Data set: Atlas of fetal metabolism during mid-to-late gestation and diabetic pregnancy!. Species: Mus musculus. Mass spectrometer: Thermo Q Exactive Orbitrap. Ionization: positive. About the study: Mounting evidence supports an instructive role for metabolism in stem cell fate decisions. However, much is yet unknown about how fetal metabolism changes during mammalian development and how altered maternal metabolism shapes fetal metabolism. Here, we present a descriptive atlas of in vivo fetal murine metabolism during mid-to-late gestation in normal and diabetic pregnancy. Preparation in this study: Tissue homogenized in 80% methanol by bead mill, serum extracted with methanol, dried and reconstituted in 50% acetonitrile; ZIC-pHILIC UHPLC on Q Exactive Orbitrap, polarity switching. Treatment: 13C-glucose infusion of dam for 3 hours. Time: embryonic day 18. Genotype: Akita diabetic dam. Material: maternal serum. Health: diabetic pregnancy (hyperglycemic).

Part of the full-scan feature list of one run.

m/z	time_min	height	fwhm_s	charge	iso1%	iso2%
271.5690	7.90	1.3e5	15	-	-	-
139.0174	7.90	1.2e5	18	-	-	-
125.9849	7.90	1.2e5	15	-	-	-
899.4158	7.90	1.0e5	15	-	-	-
175.0707	7.90	9.2e4	21	-	-	-
507.0509	7.90	9.1e4	15	-	-	-
391.1009	7.90	8.8e4	12	-	-	-
828.0940	7.90	7.8e4	15	-	-	-
195.0871	7.90	4.4e4	49	-	-	-
102.0507	7.90	4.1e4	15	-	-	-
287.0535	7.94	3.4e5	15	-	-	-
82.7600	7.94	3.3e5	15	-	-	-
339.0338	7.94	3.0e5	15	-	-	-
175.0309	7.94	2.9e5	15	-	-	-
406.0745	7.94	2.1e5	12	-	-	-
247.0915	7.94	2.0e5	24	-	-	-
73.5643	7.94	1.9e5	12	-	-	-
97.9914	7.94	7.2e4	12	-	-	-
88.0379	7.94	6.1e4	21	-	-	-
105.0740	7.94	4.7e4	88	-	-	-
293.0295	8.00	3.6e5	9	-	-	-
323.0544	8.00	2.7e5	15	-	-	-
293.1236	8.00	2.6e5	24	-	-	-
607.1555	8.00	2.2e5	18	1	25	-
811.1205	8.00	1.9e5	12	-	-	-
649.0949	8.00	1.8e5	12	-	-	-
132.0613	8.00	1.1e5	18	-	-	-
88.0386	8.00	1.1e5	18	-	-	-
314.9913	8.00	8.8e4	15	-	-	-
400.2425	8.00	7.4e4	141	-	-	-
73.5243	8.00	6.9e4	18	-	-	-
391.2824	8.00	5.3e4	58	-	-	-
228.1950	8.00	4.4e4	27	-	-	-
497.0545	8.05	3.7e5	9	-	-	-
420.1079	8.05	3.3e5	15	-	-	-
637.1132	8.05	3.2e5	12	-	-	-
293.1285	8.05	2.7e5	27	-	-	-
638.1136	8.05	2.6e5	9	2	51	-
374.1028	8.05	2.1e5	15	-	-	-
78.7657	8.05	1.9e5	15	-	-	-
222.0785	8.05	1.7e5	15	-	-	-
332.0924	8.05	1.4e5	15	-	-	-
276.1948	8.05	1.0e5	123	-	-	-
76.0397	8.05	1.0e5	72	-	-	-
149.1168	8.05	6.2e4	117	-	-	-
70.0136	8.05	5.7e4	12	-	-	-
70.0648	8.05	5.6e4	22	-	-	-
383.2158	8.05	5.5e4	62	-	-	-
315.0855	8.10	3.9e5	25	-	-	-
337.0479	8.10	3.3e5	25	1	27	-
314.9132	8.10	3.0e5	15	-	-	-
943.1837	8.10	2.9e5	15	1	81	88
175.1071	8.10	2.8e5	21	-	-	-
315.0113	8.10	2.6e5	24	-	-	-
293.0596	8.10	2.0e5	25	-	-	-
371.0738	8.10	1.5e5	27	-	-	-
164.0912	8.10	1.5e5	15	-	-	-
212.0831	8.10	8.7e4	12	-	-	-
629.6260	8.10	8.3e4	12	-	-	-
114.0549	8.10	6.2e4	27	-	-	-
116.1068	8.10	6.0e4	21	-	-	-
177.0995	8.15	2.5e5	16	1	20	-
168.0432	8.15	2.3e5	15	-	-	-
490.1614	8.15	1.9e5	12	1	46	-
176.0762	8.15	1.8e5	12	-	-	-
176.1645	8.15	1.6e5	16	-	-	-
113.0709	8.15	1.4e5	12	-	-	-
176.0387	8.15	1.4e5	12	-	-	-
176.1100	8.15	1.2e5	12	-	-	-
504.1837	8.15	9.5e4	33	-	-	-
468.1915	8.15	7.3e4	12	-	-	-
651.1052	8.15	6.8e4	22	-	-	-
158.0443	8.15	4.3e4	19	-	-	-
617.1773	8.15	4.1e4	32	-	-	-
158.0806	8.15	3.2e4	52	-	-	-
346.0080	8.20	4.0e5	19	-	-	-
161.0827	8.20	2.4e5	16	-	-	-
116.0705	8.20	1.1e5	25	-	-	-
256.1644	8.20	1.0e5	117	-	-	-
144.0651	8.20	8.9e4	16	-	-	-
212.1762	8.20	7.7e4	52	-	-	-
212.1031	8.20	7.0e4	42	-	-	-
387.1890	8.20	6.5e4	13	-	-	-
472.0081	8.20	4.9e4	49	-	-	-
240.1415	8.20	4.7e4	114	-	-	-
158.1171	8.20	3.6e4	90	-	-	-
212.0732	8.20	3.4e4	32	-	-	-
526.1521	8.20	3.3e4	42	-	-	-
228.1224	8.20	2.8e4	42	-	-	-
334.0811	8.25	2.7e5	19	1	11	-
351.1075	8.25	1.2e5	19	-	-	-
212.1050	8.25	9.3e4	49	-	-	-
238.0913	8.25	6.1e4	16	-	-	-
212.1161	8.25	3.9e4	29	-	-	-
161.0915	8.25	3.2e4	12	-	-	-
298.0512	8.25	2.8e4	12	-	-	-
212.1109	8.25	2.7e4	39	-	-	-
356.0080	8.31	2.6e5	16	-	-	-
212.0839	8.31	8.9e4	49	-	-	-
255.0458	8.31	8.7e4	19	-	-	-
669.0690	8.31	8.3e4	12	1	70	-
212.0859	8.31	7.1e4	42	-	-	-
245.1123	8.31	5.8e4	16	-	-	-
270.0993	8.31	3.8e4	12	-	-	-
144.9817	8.31	3.4e4	90	-	-	-
549.1501	8.31	2.8e4	16	-	-	-
360.1483	8.36	8.3e4	32	-	-	-
88.1124	8.36	7.8e4	22	-	-	-
235.1163	8.36	5.3e4	16	-	-	-
145.0491	8.36	3.9e4	13	-	-	-
192.1589	8.36	3.6e4	90	-	-	-
212.1079	8.36	3.4e4	49	-	-	-
134.0808	8.36	3.0e4	32	-	-	-
685.0478	8.36	2.9e4	13	-	-	-
247.1277	8.36	2.9e4	13	-	-	-
366.1684	8.36	2.5e4	16	-	-	-
143.0811	8.36	2.1e4	32	-	-	-
212.0776	8.36	2.0e4	29	-	-	-
278.1246	8.41	3.6e5	16	-	-	-
279.1280	8.41	1.6e5	16	-	-	-
446.1779	8.41	8.6e4	16	-	-	-
371.9954	8.41	8.1e4	16	-	-	-
664.0735	8.41	5.7e4	19	-	-	-
680.0511	8.41	4.4e4	13	-	-	-
257.0610	8.41	3.9e4	16	-	-	-
189.0863	8.41	3.9e4	19	-	-	-
293.2248	8.41	3.6e4	29	-	-	-
447.9887	8.41	2.5e4	46	-	-	-
325.1418	8.41	1.7e4	32	-	-	-
141.1130	8.41	1.7e4	32	-	-	-
195.0420	8.47	2.0e5	16	-	-	-
235.0792	8.47	1.8e5	16	-	-	-
234.9963	8.47	1.5e5	16	-	-	-
257.0734	8.47	1.5e5	16	-	-	-
236.0890	8.47	1.3e5	19	-	-	-
235.1337	8.47	1.1e5	16	-	-	-
235.1014	8.47	1.1e5	16	-	-	-
205.0812	8.47	1.0e5	16	-	-	-
370.9978	8.47	8.0e4	16	-	-	-
212.1787	8.47	7.3e4	22	-	-	-
146.0265	8.47	6.2e4	22	-	-	-
305.1444	8.47	5.5e4	13	-	-	-
665.0725	8.47	4.7e4	19	-	-	-
663.0749	8.47	4.4e4	19	-	-	-
428.0349	8.47	4.0e4	16	-	-	-
172.0710	8.47	3.4e4	16	-	-	-
313.0683	8.47	3.3e4	13	-	-	-
679.0512	8.47	3.1e4	13	-	-	-
343.1220	8.47	2.8e4	19	-	-	-
262.0368	8.47	2.5e4	13	-	-	-
308.1154	8.47	2.4e4	19	-	-	-
432.2360	8.47	2.1e4	29	-	-	-
204.1224	8.47	1.8e4	29	-	-	-
168.0287	8.52	7.0e4	16	-	-	-
332.1453	8.52	4.7e4	16	-	-	-
235.0427	8.52	4.3e4	19	-	-	-
212.0526	8.52	3.2e4	36	-	-	-
210.0604	8.52	2.5e4	22	-	-	-
309.0931	8.52	2.1e4	43	-	-	-
213.1590	8.52	1.6e4	26	-	-	-
176.0661	8.57	3.7e5	16	1	13	-
263.0122	8.57	3.0e5	13	-	-	-
212.0427	8.57	2.9e5	16	-	-	-
109.0761	8.57	1.1e5	23	-	-	-
326.1254	8.57	6.6e4	16	-	-	-
231.0967	8.57	6.5e4	16	-	-	-
314.9308	8.57	6.5e4	42	-	-	-
555.0889	8.57	5.9e4	16	-	-	-
365.1039	8.57	5.1e4	22	-	-	-
278.9860	8.57	4.9e4	13	-	-	-
177.0864	8.57	4.2e4	80	-	-	-
260.0519	8.57	4.0e4	13	-	-	-
571.0664	8.57	3.9e4	13	-	-	-
315.2216	8.57	3.4e4	22	-	-	-
523.0697	8.57	3.2e4	22	-	-	-
329.0816	8.57	2.7e4	39	-	-	-
110.0713	8.57	2.4e4	29	-	-	-
541.0801	8.57	2.2e4	16	-	-	-
332.0556	8.57	1.8e4	39	-	-	-
471.0045	8.62	3.1e5	61	-	-	-
175.0821	8.62	1.2e5	19	-	-	-
180.0861	8.62	1.1e5	33	-	-	-
329.0941	8.62	8.9e4	30	-	-	-
191.0657	8.62	8.7e4	16	-	-	-
429.9779	8.62	7.5e4	58	-	-	-
255.0635	8.62	3.9e4	13	-	-	-
255.0077	8.62	3.5e4	23	-	-	-
337.1517	8.62	2.9e4	29	-	-	-
393.0554	8.62	2.3e4	36	-	-	-
371.1854	8.68	1.6e5	30	-	-	-
323.1799	8.68	8.0e4	16	-	-	-
329.1999	8.68	6.5e4	13	-	-	-
157.0796	8.68	3.9e4	39	-	-	-
314.1219	8.68	3.4e4	13	-	-	-
430.1941	8.68	3.1e4	19	-	-	-
324.1831	8.68	3.1e4	13	-	-	-
669.2210	8.68	2.7e4	16	-	-	-
458.2253	8.68	2.5e4	16	-	-	-
685.1982	8.68	2.5e4	16	-	-	-
374.1930	8.68	2.5e4	20	-	-	-
325.1865	8.68	2.3e4	13	-	-	-
136.0965	8.68	2.2e4	13	-	-	-
261.1200	8.68	2.2e4	16	-	-	-
172.0963	8.68	1.8e4	20	-	-	-
309.1644	8.73	3.1e5	20	-	-	-
263.0864	8.73	2.8e5	17	-	-	-
315.1843	8.73	2.4e5	17	-	-	-
310.1678	8.73	1.4e5	17	-	-	-
315.1568	8.73	1.3e5	39	-	-	-
393.1179	8.73	1.0e5	20	-	-	-
285.0683	8.73	9.1e4	13	-	-	-
311.1711	8.73	8.8e4	17	-	-	-
376.1407	8.73	8.4e4	23	-	-	-
312.1745	8.73	7.0e4	20	-	-	-
359.0295	8.73	3.7e4	16	-	-	-
588.2309	8.73	3.3e4	16	-	-	-
314.1808	8.73	2.6e4	13	-	-	-
375.0071	8.73	2.3e4	13	-	-	-
193.0942	8.73	2.2e4	13	-	-	-
382.1987	8.73	1.9e4	23	-	-	-
251.0687	8.73	1.8e4	32	-	-	-
354.0398	8.73	1.7e4	13	-	-	-
137.1321	8.73	1.4e4	20	-	-	-
400.1433	8.79	4.0e5	17	1	14	-
234.0763	8.79	3.3e5	30	-	-	-
122.0269	8.79	1.6e5	111	-	-	-
122.0810	8.79	8.1e4	90	-	-	-
212.1297	8.79	7.5e4	17	-	-	-
250.0499	8.79	6.0e4	26	-	-	-
422.1250	8.79	5.0e4	13	-	-	-
261.1071	8.79	3.4e4	33	-	-	-
492.9866	8.79	3.3e4	23	-	-	-
241.0479	8.79	2.8e4	14	-	-	-
257.1519	8.79	2.3e4	33	-	-	-
136.0423	8.79	2.1e4	42	-	-	-
171.1372	8.79	1.7e4	20	-	-	-
276.1545	8.85	2.6e5	17	-	-	-
295.1488	8.85	1.1e5	17	-	-	-
164.0078	8.85	1.1e5	17	-	-	-
262.1024	8.85	1.0e5	14	-	-	-
223.0913	8.85	3.5e4	20	-	-	-
186.1062	8.85	3.3e4	45	-	-	-
229.1118	8.85	3.0e4	20	-	-	-
268.1020	8.85	2.3e4	17	-	-	-
223.0740	8.96	2.5e5	16	-	-	-
429.0201	8.96	1.2e5	52	-	-	-
350.1544	8.96	6.3e4	16	-	-	-
307.1124	9.01	4.0e5	23	1	12	-
293.2334	9.01	2.1e5	29	-	-	-
353.9192	9.01	1.4e5	23	-	-	-
176.9610	9.01	1.0e5	42	-	-	-
293.0323	9.01	6.6e4	29	-	-	-
335.0727	9.01	4.8e4	13	-	-	-
273.9536	9.01	3.9e4	26	-	-	-
224.1849	9.01	2.7e4	87	-	-	-
433.8855	9.07	3.5e5	16	-	-	-
196.9606	9.07	2.6e5	13	-	-	-
438.8408	9.07	2.4e5	16	-	-	-
293.1186	9.07	2.1e5	23	-	-	-
414.8820	9.07	1.8e5	23	-	-	-
293.1235	9.07	1.4e5	16	-	-	-
293.1644	9.07	1.2e5	16	-	-	-
531.8619	9.07	1.2e5	16	-	-	-
514.8356	9.07	1.0e5	16	-	-	-
218.9423	9.07	9.1e4	16	-	-	-
400.8993	9.07	7.5e4	16	-	-	-
116.0107	9.07	7.4e4	13	-	-	-
120.9660	9.07	6.2e4	16	-	-	-
654.7670	9.07	5.2e4	16	-	-	-
414.8950	9.07	5.1e4	16	-	-	-
629.8381	9.07	5.0e4	13	-	-	-
90.0917	9.07	4.7e4	29	-	-	-
536.8175	9.07	4.2e4	13	-	-	-
415.0300	9.07	2.9e4	41	-	-	-
292.9643	9.12	4.1e5	23	1	10	-
293.1558	9.12	3.1e5	23	-	-	-
198.0967	9.12	2.7e5	16	-	-	-
293.1289	9.12	1.7e5	22	-	-	-
293.0600	9.12	1.4e5	16	-	-	-
336.8925	9.12	1.4e5	23	-	-	-
256.9270	9.12	1.2e5	29	-	-	-
526.9969	9.12	9.0e4	32	-	-	-
193.9876	9.12	4.0e4	38	-	-	-
195.1222	9.12	3.3e4	84	-	-	-
88.0388	9.12	2.6e4	22	-	-	-
206.0660	9.12	2.6e4	83	-	-	-
624.9716	9.12	2.2e4	16	-	-	-
203.0522	9.17	5.3e4	26	-	-	-
608.9955	9.17	5.2e4	29	-	-	-
338.9001	9.17	4.6e4	35	-	-	-
329.0037	9.17	2.7e4	84	-	-	-
146.0444	9.23	3.3e5	16	-	-	-
278.9091	9.23	9.1e4	25	-	-	-
358.8749	9.23	9.1e4	29	-	-	-
280.0480	9.23	3.8e4	13	-	-	-
756.2269	9.23	3.0e4	19	-	-	-
511.0193	9.28	2.7e5	41	1	24	15
74.0969	9.28	1.8e5	19	-	-	-
131.1176	9.28	6.7e4	19	-	-	-
728.9530	9.28	5.0e4	35	-	-	-
530.0343	9.28	2.8e4	35	-	-	-
240.9243	9.33	7.8e4	41	-	-	-
353.1325	9.33	5.9e4	16	-	-	-
212.0630	9.33	5.4e4	25	-	-	-
508.0007	9.33	4.7e4	13	-	-	-
327.0067	9.33	2.7e4	81	-	-	-
169.1218	9.33	2.2e4	19	-	-	-
625.9305	9.33	2.2e4	19	-	-	-
205.1541	9.39	7.2e4	16	-	-	-
212.0859	9.39	5.2e4	19	-	-	-
198.9427	9.39	4.3e4	19	-	-	-
770.9086	9.39	3.8e4	16	-	-	-
349.0063	9.39	3.4e4	13	-	-	-
570.9853	9.39	2.8e4	19	-	-	-
630.9774	9.39	2.7e4	16	-	-	-
154.0438	9.39	2.5e4	22	-	-	-
164.0913	9.39	2.0e4	16	-	-	-
304.2468	9.39	2.0e4	12	-	-	-
315.1843	9.44	3.3e5	16	-	-	-
343.1904	9.44	3.2e5	16	-	-	-
338.1737	9.44	1.9e5	16	-	-	-
310.1678	9.44	1.7e5	16	-	-	-
339.1771	9.44	1.3e5	16	-	-	-
295.1487	9.44	1.3e5	19	-	-	-
311.1711	9.44	1.2e5	16	-	-	-
340.1805	9.44	1.2e5	16	-	-	-
301.1688	9.44	1.1e5	16	-	-	-
312.1742	9.44	1.1e5	16	-	-	-
212.1762	9.44	6.9e4	28	-	-	-
296.1519	9.44	5.7e4	19	-	-	-
297.1553	9.44	4.1e4	16	-	-	-
191.1021	9.44	4.1e4	55	-	-	-
212.0097	9.44	4.0e4	13	-	-	-
298.1586	9.44	3.7e4	12	-	-	-
314.1811	9.44	3.5e4	12	-	-	-
432.0576	9.44	2.7e4	19	-	-	-
234.0763	9.49	1.4e5	28	-	-	-
435.0243	9.49	1.4e5	19	1	23	-
142.9477	9.49	8.7e4	29	-	-	-
205.1177	9.49	7.5e4	13	-	-	-
212.0839	9.49	6.9e4	28	-	-	-
234.1327	9.49	4.3e4	90	-	-	-
533.0016	9.49	4.2e4	19	-	-	-
451.0003	9.49	2.6e4	19	-	-	-
147.1123	9.49	2.3e4	13	-	-	-
337.0478	9.54	1.3e5	19	1	20	-
315.1564	9.54	6.2e4	25	-	-	-
727.1007	9.54	6.0e4	22	1	46	-
629.1242	9.54	5.9e4	13	-	-	-
317.0705	9.54	4.6e4	25	-	-	-
250.0500	9.54	2.2e4	19	-	-	-
491.0193	9.54	2.2e4	13	-	-	-
104.0952	9.59	1.1e5	12	-	-	-
104.1352	9.59	1.0e5	16	-	-	-
104.1104	9.59	5.2e4	12	-	-	-
318.0670	9.59	4.3e4	22	-	-	-
318.0579	9.59	3.8e4	25	-	-	-
265.1106	9.65	1.6e5	25	-	-	-
104.1185	9.65	1.1e5	16	-	-	-
607.1549	9.70	3.3e5	15	-	-	-
354.0391	9.70	3.1e5	21	-	-	-
372.0697	9.70	1.6e5	31	-	-	-
629.1022	9.75	3.1e5	12	-	-	-
877.2745	9.75	3.1e5	18	-	-	-
921.1912	9.75	2.1e5	15	-	-	-
74.0601	9.75	5.1e4	37	-	-	-
146.0434	9.80	3.3e5	18	-	-	-
73.5243	9.80	2.5e5	18	-	-	-
102.0508	9.80	2.5e5	12	-	-	-
346.0086	9.80	2.4e5	21	-	-	-
114.0550	9.80	1.8e5	12	-	-	-
132.0574	9.80	1.7e5	12	-	-	-
86.0592	9.80	1.4e5	15	-	-	-
447.9882	9.80	1.3e5	18	-	-	-
250.0376	9.80	9.2e4	25	-	-	-
217.1064	9.80	8.8e4	31	-	-	-
429.9782	9.85	3.3e5	25	-	-	-
915.2217	9.85	1.8e5	25	-	-	-
350.0138	9.85	1.3e5	28	-	-	-
504.1839	9.95	3.8e5	31	-	-	-
371.0740	9.95	1.4e5	28	-	-	-
147.1123	9.95	1.3e5	16	-	-	-
212.1280	9.95	5.9e4	46	-	-	-
333.0493	10.00	6.1e4	13	-	-	-
136.0212	10.00	5.4e4	290	-	-	-
241.1535	10.00	5.3e4	53	-	-	-
212.0617	10.00	5.1e4	22	-	-	-
280.2622	10.00	4.2e4	63	-	-	-
315.0695	10.06	2.5e5	23	-	-	-
292.9691	10.06	9.8e4	10	-	-	-
315.0202	10.06	9.1e4	20	-	-	-
256.1644	10.06	7.2e4	66	-	-	-
429.0204	10.06	5.7e4	16	-	-	-
204.1469	10.06	5.5e4	13	-	-	-
212.0839	10.06	5.0e4	50	-	-	-
163.0530	10.06	4.8e4	56	-	-	-
132.1016	10.06	3.5e4	73	-	-	-
237.1953	10.06	2.7e4	56	-	-	-
228.1951	10.06	2.0e4	60	-	-	-
215.0934	10.06	2.0e4	53	-	-	-
